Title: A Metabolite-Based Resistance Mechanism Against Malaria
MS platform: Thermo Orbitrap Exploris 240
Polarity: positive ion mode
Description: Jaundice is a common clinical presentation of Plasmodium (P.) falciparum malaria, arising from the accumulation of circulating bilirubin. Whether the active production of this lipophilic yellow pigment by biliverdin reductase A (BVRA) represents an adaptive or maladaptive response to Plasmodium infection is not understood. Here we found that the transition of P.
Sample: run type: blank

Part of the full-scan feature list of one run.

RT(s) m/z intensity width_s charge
912 799.1573 2.5e4 12 1
912 797.3699 2.4e4 5 -
912 798.6845 2.3e4 24 -
912 342.9014 2.0e4 83 -
912 384.3100 1.2e4 9 -
912 804.5756 1.0e4 6 -
913 890.8237 7.1e4 6 -
913 757.4510 1.9e4 10 -
913 841.7739 1.9e4 9 -
913 272.1851 1.7e4 227 -
913 257.2219 1.1e4 11 -
913 241.1834 1.0e4 5 -
914 757.3498 4.0e4 9 -
914 846.4931 2.0e4 7 -
914 891.8796 1.7e4 18 -
914 139.0487 1.5e4 10 -
915 844.2739 1.8e4 8 -
916 757.1500 3.3e4 6 -
916 315.9406 2.7e4 208 -
916 255.9436 1.5e4 31 -
916 334.2218 1.3e4 74 -
916 171.0061 1.2e4 6 -
916 206.0663 1.2e4 18 -
916 422.3832 1.2e4 8 -
916 180.1015 1.1e4 4 -
917 799.5268 2.8e4 6 -
917 760.0972 1.9e4 10 -
917 146.0808 1.6e4 37 -
917 145.1696 1.3e4 19 -
917 80.9476 1.2e4 17 -
918 797.1583 7.2e4 11 -
918 799.5793 4.5e4 5 -
918 759.0987 1.8e4 6 -
918 177.1382 1.6e4 22 -
918 128.1431 1.5e4 27 -
918 890.9412 4.9e4 7 -
918 842.7193 2.6e4 8 -
918 802.0503 1.4e4 7 -
918 797.7352 1.3e4 12 -
919 890.8812 8.1e4 5 -
919 843.5538 5.6e4 5 1
919 757.3007 3.0e4 19 -
919 843.4432 2.5e4 11 -
919 187.9839 1.8e4 79 -
919 97.0394 1.4e4 24 -
919 98.0961 1.4e4 16 -
920 757.2500 5.0e4 8 -
920 796.7888 2.6e4 10 -
920 857.3691 2.5e4 10 -
920 173.1280 1.7e4 16 -
920 600.4665 1.6e4 12 -
920 114.1274 1.5e4 53 -
921 797.4206 1.9e4 8 -
921 801.5234 1.9e4 6 -
921 273.9164 1.5e4 16 -
921 177.9512 1.3e4 11 -
922 843.3875 3.3e4 5 -
922 844.6611 1.8e4 9 -
922 857.5681 1.8e4 7 -
922 893.6435 1.6e4 4 -
922 848.0489 1.6e4 7 -
922 846.1040 1.5e4 12 -
922 141.1383 1.5e4 16 -
924 893.2357 3.2e4 6 -
924 307.8890 3.0e4 102 -
924 843.8334 1.9e4 7 -
924 324.8823 1.6e4 7 -
924 847.6044 1.3e4 9 -
925 186.9862 8.2e4 302 -
925 796.9999 5.7e4 6 -
925 334.9111 3.9e4 128 -
925 274.9142 2.7e4 124 -
925 333.9133 2.7e4 146 -
925 797.4745 2.3e4 6 -
925 846.6619 1.4e4 12 -
926 799.1578 6.8e4 5 1
926 759.6491 2.3e4 10 -
926 757.0991 2.0e4 6 -
926 892.2330 1.8e4 11 -
926 310.2217 1.7e4 375 -
926 844.0001 1.6e4 15 -
926 173.1168 1.4e4 9 -
926 85.0758 1.3e4 15 -
927 799.1038 2.9e4 7 -
927 139.0499 1.8e4 46 -
927 94.0649 1.5e4 6 -
927 88.1118 1.5e4 7 -
927 138.0910 1.4e4 14 -
928 890.9998 3.1e4 7 -
928 890.4091 2.5e4 19 -
928 889.7607 2.2e4 6 -
928 842.7780 1.8e4 11 -
928 857.6680 1.6e4 8 -
928 442.3364 1.3e4 11 -
929 141.9932 5.2e4 159 -
929 796.9470 5.0e4 8 -
929 890.5274 4.7e4 14 -
929 840.9984 3.4e4 7 -
929 844.4399 2.1e4 7 -
929 158.1648 1.2e4 9 -
